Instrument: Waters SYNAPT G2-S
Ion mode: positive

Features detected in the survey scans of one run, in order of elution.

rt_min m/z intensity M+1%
11.41 774.106 6.5e3 -
11.41 761.314 6.3e3 -
11.41 741.887 6.2e3 -
11.41 747.691 6.2e3 -
11.41 772.011 6.1e3 -
11.41 682.457 6.0e3 -
11.41 750.890 5.9e3 -
11.41 742.086 5.7e3 -
11.41 771.001 5.6e3 -
11.41 813.037 5.6e3 -
11.41 803.329 5.6e3 -
11.41 696.873 5.2e3 -
11.41 799.025 5.1e3 -
11.51 783.510 1.8e4 78
11.51 757.500 1.8e4 67
11.51 779.516 1.8e4 -
11.51 744.489 1.8e4 -
11.51 771.505 1.4e4 -
11.51 752.505 1.4e4 -
11.51 695.454 1.3e4 -
11.51 788.527 1.2e4 -
11.51 733.477 1.2e4 -
11.51 802.524 1.2e4 -
11.51 735.482 1.1e4 -
11.51 703.468 1.1e4 -
11.51 790.528 1.1e4 -
11.51 819.533 1.1e4 -
11.51 694.462 1.1e4 -
11.51 820.538 1.1e4 -
11.51 807.549 1.1e4 -
11.51 704.463 1.0e4 -
11.51 787.333 1.0e4 -
11.51 736.472 9.6e3 73
11.51 774.524 9.5e3 -
11.51 774.499 9.4e3 -
11.51 726.466 9.3e3 -
11.51 859.564 8.9e3 86
11.51 792.524 8.9e3 -
11.51 739.474 8.6e3 -
11.51 702.471 8.4e3 -
